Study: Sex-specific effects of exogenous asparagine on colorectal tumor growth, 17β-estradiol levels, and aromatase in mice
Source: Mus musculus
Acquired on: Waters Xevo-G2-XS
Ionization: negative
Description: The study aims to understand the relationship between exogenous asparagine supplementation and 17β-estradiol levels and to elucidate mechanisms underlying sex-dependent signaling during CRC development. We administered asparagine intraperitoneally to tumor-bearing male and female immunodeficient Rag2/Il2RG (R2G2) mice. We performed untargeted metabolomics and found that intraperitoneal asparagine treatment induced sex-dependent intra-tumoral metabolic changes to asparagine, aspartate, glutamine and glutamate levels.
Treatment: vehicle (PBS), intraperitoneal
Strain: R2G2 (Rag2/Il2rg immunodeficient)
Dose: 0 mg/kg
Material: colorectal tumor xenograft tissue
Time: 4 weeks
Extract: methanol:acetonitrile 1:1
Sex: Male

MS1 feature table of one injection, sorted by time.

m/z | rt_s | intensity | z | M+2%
481.312 | 182 | 3.2e3 | 1 | -
873.569 | 183 | 5.8e3 | 1 | 21
608.389 | 183 | 3.9e3 | - | -
538.312 | 183 | 3.8e3 | 1 | -
562.384 | 183 | 1.7e3 | 1 | -
917.607 | 183 | 1.5e3 | - | -
985.664 | 183 | 1.2e3 | 1 | 38
560.367 | 183 | 1.0e3 | 1 | -
552.324 | 183 | 3.2e3 | 1 | -
855.501 | 183 | 1.8e3 | 1 | -
985.653 | 183 | 1.3e3 | 1 | -
436.656 | 183 | 1.2e3 | - | -
628.360 | 183 | 9.1e2 | - | -
812.538 | 183 | 5.4e3 | 1 | -
959.642 | 183 | 4.9e3 | 1 | 16
592.358 | 183 | 4.3e3 | 1 | -
534.354 | 183 | 3.5e3 | 1 | -
606.376 | 183 | 3.1e3 | 1 | -
584.384 | 183 | 2.4e3 | - | -
128.034 | 183 | 2.0e3 | - | -
530.323 | 183 | 1.5e3 | - | -
979.612 | 183 | 1.3e3 | 1 | 47
458.265 | 183 | 1.0e3 | 1 | -
532.339 | 184 | 2.2e3 | 1 | -
843.590 | 184 | 1.3e3 | - | -
217.002 | 184 | 1.0e3 | - | -
585.356 | 184 | 9.0e2 | - | -
784.510 | 184 | 4.7e3 | 1 | -
957.630 | 184 | 3.9e3 | 1 | -
434.267 | 184 | 2.7e3 | - | -
536.368 | 184 | 1.3e3 | - | -
782.493 | 184 | 1.0e3 | - | -
800.540 | 184 | 9.1e2 | - | -
284.267 | 184 | 9.1e2 | - | -
847.568 | 184 | 9.4e2 | 1 | -
687.539 | 184 | 8.9e2 | - | -
542.319 | 185 | 2.3e3 | - | -
558.324 | 185 | 2.0e3 | 1 | -
422.265 | 185 | 1.2e3 | - | -
814.556 | 185 | 4.0e3 | 1 | -
